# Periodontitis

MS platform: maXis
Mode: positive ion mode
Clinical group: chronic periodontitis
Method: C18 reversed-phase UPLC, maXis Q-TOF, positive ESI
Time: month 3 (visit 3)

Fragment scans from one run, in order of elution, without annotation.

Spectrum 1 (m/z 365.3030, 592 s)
MZ,RelativeIntensity
365.3028,1000
363.2869,46
301.2138,42
313.2156,41
363.2475,36
304.2384,33
362.7953,24
303.2385,21
355.2404,21
336.2490,20
363.2119,17

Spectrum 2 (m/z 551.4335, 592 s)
MZ,RelativeIntensity
331.2169,1000
295.1960,760
313.2078,664
422.3546,624
549.3392,589
551.4294,368
413.8467,340
422.8520,282
404.3374,275
404.8456,218
314.2071,199
414.3519,142
257.2497,131
294.2326,122
314.1693,121
413.3454,119
349.2230,108
258.2486,99

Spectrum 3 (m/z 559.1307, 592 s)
MZ,RelativeIntensity
301.2123,1000
559.1315,582
302.2163,294
303.2148,94
292.2557,43

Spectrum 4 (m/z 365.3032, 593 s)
MZ,RelativeIntensity
365.3046,1000
363.2830,187
345.2815,44
301.2097,44
331.2216,37
294.2314,36
298.2366,36
295.1960,36
300.9056,36
285.3389,35
277.9202,34
294.7370,34
314.2159,27
214.1059,25
363.1728,25
323.2148,21

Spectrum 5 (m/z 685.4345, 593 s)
MZ,RelativeIntensity
685.4349,1000
353.2646,127
641.4038,45
354.2715,33
313.2068,26
682.5098,25
426.8217,24
365.3027,24
374.3907,20
303.7464,19
381.2815,17
331.2137,16
310.2456,16
427.3174,15
495.3293,15
408.3178,14
426.3260,13
642.4100,13

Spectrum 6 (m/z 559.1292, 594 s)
MZ,RelativeIntensity
301.2134,1000
559.1287,471
557.5170,104
302.2184,89
556.2734,75
513.1205,72
309.9191,68
385.2268,67
488.1379,67
556.4965,54
295.1804,53

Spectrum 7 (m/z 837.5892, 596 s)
MZ,RelativeIntensity
837.5902,1000
791.3297,83
792.3369,77
589.9049,74
184.0801,51
685.4460,51
776.5707,47
789.4315,47

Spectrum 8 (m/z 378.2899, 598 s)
MZ,RelativeIntensity
378.2917,1000
112.0296,230
223.0501,133
245.1593,130
323.2265,96
359.2497,79
341.2358,79
131.0025,77
149.0150,75
342.2455,40
331.2174,37
246.1659,36
224.0508,30
360.2514,22
109.1041,20
313.2162,19
95.0862,18
365.8099,15

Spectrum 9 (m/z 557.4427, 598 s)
MZ,RelativeIntensity
378.2913,1000
378.7912,588
557.4412,363
245.1593,256
112.0290,233
223.0499,191
379.2932,179
323.2247,110
415.2742,88
341.2363,66
359.2471,46

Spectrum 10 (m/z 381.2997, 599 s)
MZ,RelativeIntensity
381.2995,1000
378.7925,146
112.0294,119
379.2928,87
131.0027,87
378.2898,65
245.1616,58
359.2470,44
223.0519,40
341.2377,38
323.2265,33
149.0144,25
342.2415,24
360.2527,23
379.7981,22
324.2307,21
103.0213,21
363.2404,19

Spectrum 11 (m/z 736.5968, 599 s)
MZ,RelativeIntensity
381.3008,1000
557.4448,153
378.2911,152
382.3028,141
557.9476,101
245.1604,77
378.7917,75

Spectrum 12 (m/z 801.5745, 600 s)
MZ,RelativeIntensity
443.2693,1000
341.2377,908
359.2493,790
323.2280,498
755.5672,354
444.2730,352
801.5756,315
360.2531,313
397.2639,182
324.2257,165
415.2700,164
447.2536,120
184.0757,117
461.2766,117
131.0019,98
756.5771,98
416.2786,94
445.2776,89

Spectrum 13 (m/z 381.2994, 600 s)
MZ,RelativeIntensity
381.2986,1000
378.7913,114
379.2914,97
131.0020,78
112.0294,60
378.2890,55
245.1575,51
359.2470,44
341.2404,43
324.2294,31
149.0137,30
223.0467,25
342.2414,24
323.2277,21
112.9928,20
321.2037,20
339.2196,18
360.2512,17

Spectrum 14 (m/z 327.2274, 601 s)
MZ,RelativeIntensity
327.2276,1000
284.3002,113
248.2394,107
285.2886,87
325.2761,87
243.1908,71
285.0704,71
266.2633,63

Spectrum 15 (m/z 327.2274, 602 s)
MZ,RelativeIntensity
327.2268,1000
284.2929,136
266.2633,73
295.1980,69
181.1671,54
286.0750,54
285.2862,53
314.0286,50
242.2641,49
276.0732,49
287.1692,48
123.0135,48
265.2481,43
247.2421,39

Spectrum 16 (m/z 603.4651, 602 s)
MZ,RelativeIntensity
339.2210,1000
321.2100,567
603.4650,312
357.2307,216
340.2248,189
358.2349,137
322.2151,100
341.2176,81
283.2641,56
381.2945,49

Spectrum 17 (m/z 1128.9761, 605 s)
MZ,RelativeIntensity
466.5339,1000
467.5381,292
1128.9794,149
774.4828,74
685.5002,64
465.4462,63
507.3884,63
765.5325,61
1093.9673,58
468.5411,55

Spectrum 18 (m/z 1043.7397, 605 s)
MZ,RelativeIntensity
685.4327,1000
686.4395,371
327.2260,106
687.4507,90
381.2969,61

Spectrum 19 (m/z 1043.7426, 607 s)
MZ,RelativeIntensity
685.4388,1000
686.4387,529
687.4453,116
688.4565,75
327.2285,68
360.2543,45
682.8862,44
681.5241,40

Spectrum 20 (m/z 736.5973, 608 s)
MZ,RelativeIntensity
381.3014,1000
382.3029,481
378.2914,303
557.4447,175
378.7924,156
557.9459,114
379.2931,61
558.4459,43

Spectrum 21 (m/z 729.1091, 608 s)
MZ,RelativeIntensity
549.4521,1000
370.3005,985
237.1694,659
549.9534,646
685.4340,524
550.9518,418
686.4404,315
370.8033,283
399.2964,273
371.3038,251
238.1687,238
550.4543,207
687.4363,177
341.3092,165
371.8045,148
418.3032,145
473.3343,141
417.3038,106

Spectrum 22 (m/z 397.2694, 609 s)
MZ,RelativeIntensity
378.2892,1000
378.7912,443
223.0506,137
359.2490,124
341.2375,105
379.2909,105
323.2283,86
131.0031,84
112.0291,66
379.7929,53
245.1586,45

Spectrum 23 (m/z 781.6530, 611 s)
MZ,RelativeIntensity
423.3439,1000
424.3467,308
427.2836,109
184.0749,105
419.3419,91
425.3560,83
220.9325,80
161.0290,79
424.8990,76
376.8821,72
779.5277,72
666.5593,69
399.2899,66
422.3202,63
381.3045,62
576.9155,61
428.2914,55
250.1333,54

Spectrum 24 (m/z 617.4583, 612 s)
MZ,RelativeIntensity
617.4599,1000
256.2636,120
247.1446,52
256.1541,52
257.2640,51
360.2419,49
323.2316,48
258.2671,44
405.1933,44
261.0927,43
303.3023,43
601.1830,40
397.2661,38
341.2348,36
576.4450,35
614.4013,34
360.3261,32
528.2123,31

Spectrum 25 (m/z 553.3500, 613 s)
MZ,RelativeIntensity
378.2889,1000
245.1594,425
415.2799,194
378.7906,177
341.2379,107
359.2466,99
112.0292,82
323.2347,81
223.0494,71
131.0022,67
372.2996,66
149.0113,62
551.4323,61
378.1588,56
149.0329,49
371.3371,49
121.0376,48
387.3013,48

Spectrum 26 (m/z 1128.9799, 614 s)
MZ,RelativeIntensity
466.5351,1000
467.5353,600
1128.9930,182
468.5379,126
466.7899,85
381.3030,62
467.3206,58
1126.7509,51

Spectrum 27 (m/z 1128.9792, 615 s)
MZ,RelativeIntensity
466.5340,1000
467.5374,507
1128.9788,217
774.4509,85
189.9952,73
382.3052,53
468.5469,53
769.6002,50

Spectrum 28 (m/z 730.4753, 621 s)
MZ,RelativeIntensity
730.4770,1000
184.0728,329
371.1655,164
686.4417,120
685.4421,83
417.1705,71
378.2970,70
687.4994,69
370.3001,64
425.8178,64
523.4708,64
550.4266,64
371.2674,60
589.5298,60
370.8705,59
687.4333,56
727.4808,55
450.2936,51

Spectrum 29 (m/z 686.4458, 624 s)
MZ,RelativeIntensity
686.4456,1000
184.0748,60
521.4915,51
683.4194,49
644.4633,48
684.5055,47
164.0056,36
547.4808,35
641.4408,34
293.2605,33
366.2699,33
656.3009,33
435.4703,31
468.8375,31
397.2619,30
506.3352,28
546.4770,27
548.5778,25

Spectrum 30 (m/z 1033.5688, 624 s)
MZ,RelativeIntensity
675.2644,1000
676.2646,422
381.2998,164
407.1423,103
677.2700,94
385.2330,56
